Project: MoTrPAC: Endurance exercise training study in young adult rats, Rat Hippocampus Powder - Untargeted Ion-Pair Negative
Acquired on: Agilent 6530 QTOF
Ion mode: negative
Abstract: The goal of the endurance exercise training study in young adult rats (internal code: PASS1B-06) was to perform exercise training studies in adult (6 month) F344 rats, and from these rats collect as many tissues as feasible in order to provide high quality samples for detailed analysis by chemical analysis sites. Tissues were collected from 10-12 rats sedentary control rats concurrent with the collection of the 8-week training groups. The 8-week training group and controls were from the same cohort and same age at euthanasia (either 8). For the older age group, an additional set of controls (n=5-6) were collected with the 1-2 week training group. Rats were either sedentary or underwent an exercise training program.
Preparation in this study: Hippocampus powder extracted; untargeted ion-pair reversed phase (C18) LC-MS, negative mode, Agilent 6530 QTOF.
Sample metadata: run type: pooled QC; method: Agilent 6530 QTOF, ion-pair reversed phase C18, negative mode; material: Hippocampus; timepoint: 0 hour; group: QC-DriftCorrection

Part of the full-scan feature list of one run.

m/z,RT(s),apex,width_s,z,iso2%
383.099,87,3.1e3,5,-,-
1066.124,87,3.0e3,14,1,-
563.069,87,3.0e3,14,-,-
967.153,87,2.3e3,11,-,-
116.073,87,2.1e3,8,-,-
973.165,87,1.5e3,9,-,-
993.228,87,1.3e3,9,-,-
611.146,87,1.3e3,12,-,-
384.091,87,1.2e3,7,-,-
873.110,87,1.2e3,5,-,-
1150.128,87,1.2e3,15,-,-
1050.154,88,5.2e3,15,-,-
1191.172,88,4.5e3,14,-,-
1092.201,88,3.4e3,12,1,19
643.070,88,3.3e3,14,-,-
810.163,88,2.7e3,11,1,-
1108.170,88,2.7e3,9,1,26
314.028,88,2.3e3,13,-,-
486.079,88,2.0e3,16,-,-
1094.120,88,1.3e3,7,-,-
1036.109,88,1.2e3,17,-,-
627.098,89,5.7e3,15,1,-
951.184,89,3.3e3,10,1,-
931.118,89,2.6e3,17,1,21
1130.153,89,1.8e3,11,1,-
173.009,89,1.7e3,9,-,-
826.136,89,1.6e3,9,-,-
989.134,89,1.5e3,13,-,-
1148.127,89,1.4e3,11,-,-
848.116,89,1.3e3,8,-,-
911.056,89,1.3e3,8,-,-
1007.108,89,1.2e3,14,-,-
806.069,90,2.6e3,15,-,-
669.144,90,1.9e3,10,-,-
649.079,90,1.6e3,16,-,-
969.071,90,1.6e3,16,-,-
963.060,90,1.3e3,12,-,-
926.105,90,1.2e3,13,1,-
502.052,90,1.2e3,15,-,-
947.088,91,3.0e3,14,-,-
